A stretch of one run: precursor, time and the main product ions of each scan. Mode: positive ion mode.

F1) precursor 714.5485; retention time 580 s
- 714.5416 ... 999
- 173.1534 ... 595
- 231.1948 ... 338
- 117.0930 ... 317
- 298.7340 ... 238
- 233.1768 ... 220
- 115.1111 ... 217
- 269.7180 ... 211
- 299.2447 ... 199
- 386.3000 ... 190
- 327.7609 ... 166
- 289.2388 ... 145
- 712.5716 ... 136
- 175.1328 ... 130
- 443.8439 ... 130
- 711.5690 ... 130
- 328.2650 ... 127
- 405.3257 ... 124
- 214.1537 ... 121
- 307.7505 ... 121
- 356.7833 ... 121
- 174.1571 ... 118

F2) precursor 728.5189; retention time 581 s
- 725.5319 ... 999
- 725.0300 ... 606
- 726.0330 ... 551
- 728.5098 ... 268
- 726.5342 ... 171
- 173.1542 ... 80
- 115.1119 ... 25

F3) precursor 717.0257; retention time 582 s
- 714.0369 ... 999
- 173.1540 ... 886
- 714.5407 ... 859
- 715.0453 ... 408
- 231.1962 ... 389
- 115.1127 ... 350
- 717.0183 ... 315
- 298.7411 ... 297
- 117.0916 ... 262
- 269.7193 ... 262
- 233.1747 ... 251
- 327.7592 ... 237
- 356.7831 ... 216
- 241.1972 ... 196
- 243.1701 ... 173
- 175.1317 ... 140
- 289.2403 ... 128
- 174.1602 ... 124
- 365.7840 ... 111
- 270.2232 ... 107
- 328.2590 ... 101
- 330.2437 ... 99

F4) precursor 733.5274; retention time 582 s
- 729.5045 ... 999
- 730.0259 ... 888
- 724.5073 ... 729
- 730.5234 ... 603
- 731.8841 ... 571
- 173.1546 ... 555
- 729.0010 ... 555
- 731.5428 ... 555
- 623.7090 ... 523
- 725.0104 ... 476
- 269.2517 ... 444
- 223.0691 ... 396
- 367.2455 ... 396
- 555.7720 ... 380
- 730.0733 ... 380
- 231.2159 ... 365
- 231.1947 ... 349
- 368.7749 ... 349

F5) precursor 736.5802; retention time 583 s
- 733.5200 ... 999
- 734.0142 ... 699
- 733.0151 ... 610
- 734.5201 ... 374
- 117.0901 ... 202
- 173.1513 ... 202
- 728.5532 ... 192
- 233.1759 ... 162
- 365.1320 ... 157
- 115.1087 ... 138
- 116.1123 ... 138
- 316.2420 ... 123
- 231.1945 ... 118
- 435.8044 ... 118
- 619.1048 ... 118
- 115.0766 ... 113
- 157.1320 ... 113
- 269.7154 ... 113
- 287.1835 ... 113
- 366.2975 ... 113
- 642.4977 ... 113
- 732.9495 ... 113

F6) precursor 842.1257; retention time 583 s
- 839.1376 ... 999
- 838.6349 ... 902
- 839.6395 ... 645
- 842.1177 ... 493
- 840.1409 ... 446
- 173.1542 ... 250
- 115.1130 ... 145
- 117.0915 ... 121
- 231.1960 ... 113
- 233.1757 ... 97
- 175.1349 ... 59
- 727.5062 ... 52
- 728.0037 ... 51
- 291.2206 ... 49
- 728.5117 ... 44
- 445.3115 ... 40
- 830.1184 ... 40
- 831.1215 ... 36
- 838.8101 ... 35
- 430.2780 ... 35
- 619.4449 ... 34
- 369.2626 ... 31

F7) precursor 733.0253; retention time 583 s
- 729.0120 ... 999
- 729.5118 ... 931
- 173.1541 ... 335
- 729.5823 ... 315
- 730.0166 ... 294
- 728.5142 ... 253
- 115.1110 ... 246
- 311.2925 ... 246
- 309.2770 ... 233
- 365.1317 ... 233
- 730.5187 ... 192
- 344.8855 ... 178
- 501.3356 ... 178
- 208.9174 ... 171
- 227.2037 ... 171
- 730.4359 ... 164
- 177.1193 ... 157
- 439.3646 ... 157
- 496.3298 ... 157
- 193.0162 ... 151
- 421.3525 ... 151
- 729.7936 ... 144

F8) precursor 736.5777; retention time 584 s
- 733.5179 ... 999
- 736.5682 ... 740
- 733.0186 ... 583
- 734.0183 ... 429
- 734.5331 ... 231
- 173.1561 ... 166
- 735.0355 ... 136
- 255.2312 ... 126
- 289.2357 ... 126
- 115.1151 ... 123
- 380.2984 ... 92
- 561.3497 ... 83
- 233.1786 ... 80
- 233.9144 ... 77
- 309.2001 ... 77
- 650.4088 ... 77
- 732.5104 ... 77
- 116.1145 ... 74
- 157.1271 ... 74
- 237.2160 ... 74
- 423.3155 ... 74
- 728.6340 ... 74

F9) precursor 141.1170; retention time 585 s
- 141.1142 ... 999
- 112.0882 ... 440
- 98.0705 ... 85
- 139.1327 ... 54
- 114.1051 ... 42
- 113.0911 ... 40

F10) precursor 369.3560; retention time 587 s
- 107.9696 ... 999
- 243.1066 ... 585
- 141.0174 ... 560
- 188.9580 ... 536
- 339.0910 ... 536
- 214.9751 ... 487
- 96.9240 ... 463
- 324.3279 ... 439
- 367.1398 ... 390

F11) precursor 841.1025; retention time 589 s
- 839.1384 ... 999
- 838.6361 ... 891
- 841.1146 ... 711
- 173.1534 ... 181
- 115.1122 ... 128
- 117.0908 ... 113
- 231.1965 ... 77
- 233.1736 ... 56
- 174.1568 ... 53
- 371.2337 ... 40
- 269.7188 ... 37
- 175.1339 ... 35
- 830.6184 ... 35
- 185.1378 ... 32
- 775.5397 ... 31
- 838.9948 ... 30
- 830.1245 ... 29
- 838.8201 ... 28
- 831.1223 ... 26
- 298.7377 ... 23
- 429.2810 ... 23
- 427.3048 ... 23

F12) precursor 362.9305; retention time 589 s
- 163.0768 ... 999
- 226.9525 ... 614
- 158.9650 ... 520
- 105.0345 ... 354
- 125.1285 ... 229
- 291.8858 ... 229
- 283.0678 ... 219
- 316.8929 ... 208
- 341.0746 ... 208
- 243.0943 ... 198
- 361.1712 ... 198

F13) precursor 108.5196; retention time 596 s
- 98.5131 ... 999
- 99.5141 ... 161
- 99.0150 ... 154
- 97.5153 ... 146
- 89.5076 ... 81
- 90.5081 ... 81
- 88.5106 ... 70

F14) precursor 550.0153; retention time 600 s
- 526.9916 ... 999
- 538.4981 ... 823
- 539.5031 ... 482
- 539.0024 ... 256
- 527.9865 ... 245
- 115.9607 ... 222
- 540.4858 ... 207
- 537.4935 ... 157
- 527.4932 ... 145
- 117.9575 ... 142
- 498.7724 ... 138
- 537.9965 ... 126
- 133.9712 ... 111
- 530.5024 ... 107
- 508.9832 ... 100
- 520.0271 ... 100
- 401.7572 ... 96
- 537.0033 ... 92
- 540.0422 ... 92
- 113.9624 ... 88
- 126.9699 ... 88
- 175.9857 ... 88

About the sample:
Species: Homo sapiens
MS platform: maXis
Preparation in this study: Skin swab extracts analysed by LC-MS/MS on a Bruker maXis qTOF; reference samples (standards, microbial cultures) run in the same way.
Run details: material: skin swab
Data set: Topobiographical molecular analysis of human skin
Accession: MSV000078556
